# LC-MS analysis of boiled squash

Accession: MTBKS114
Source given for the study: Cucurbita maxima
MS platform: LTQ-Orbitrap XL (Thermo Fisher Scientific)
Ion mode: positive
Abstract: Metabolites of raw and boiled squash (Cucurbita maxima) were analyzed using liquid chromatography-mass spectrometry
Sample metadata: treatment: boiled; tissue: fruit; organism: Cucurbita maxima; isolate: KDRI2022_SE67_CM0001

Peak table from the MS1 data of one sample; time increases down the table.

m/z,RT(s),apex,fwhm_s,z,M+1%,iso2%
194.048,422,2.5e5,11,-,-,-
286.113,422,1.9e5,8,-,-,-
175.060,422,1.9e5,8,-,-,-
445.113,422,1.7e5,5,-,-,-
344.155,422,1.5e5,24,-,-,-
276.048,422,1.2e5,9,-,-,-
404.140,422,1.2e5,6,-,-,-
991.336,422,1.1e5,6,-,-,-
490.177,422,1.1e5,7,-,-,-
355.123,422,8.7e4,7,-,-,-
114.091,422,6.9e4,5,-,-,-
137.081,424,4.9e5,14,-,-,-
734.283,424,3.9e5,4,-,-,-
492.192,424,3.2e5,6,-,-,-
324.165,424,3.1e5,6,-,-,-
164.038,424,1.4e5,8,-,-,-
178.071,424,1.4e5,9,-,-,-
232.129,424,1.2e5,4,-,-,-
667.229,424,1.0e5,7,-,-,-
222.061,424,8.2e4,9,-,-,-
174.112,424,7.4e4,7,-,-,-
324.129,424,7.0e4,9,-,-,-
276.144,424,6.9e4,6,-,-,-
296.134,424,6.6e4,8,-,-,-
191.048,425,5.2e5,4,-,-,-
339.092,425,5.0e5,7,-,-,-
148.097,425,5.0e5,13,-,-,-
607.208,425,4.9e5,9,1,21,-
220.118,425,4.7e5,4,-,-,-
101.060,425,3.9e5,10,-,-,-
226.082,425,3.9e5,4,-,-,-
112.051,425,3.8e5,4,-,-,-
592.245,425,3.6e5,6,1,21,-
162.076,425,3.4e5,7,-,-,-
151.081,425,3.3e5,4,-,-,-
187.108,425,3.2e5,6,-,-,-
152.057,425,3.2e5,4,-,-,-
471.208,425,3.1e5,6,-,-,-
160.097,425,2.9e5,7,-,-,-
418.134,425,2.4e5,6,-,-,-
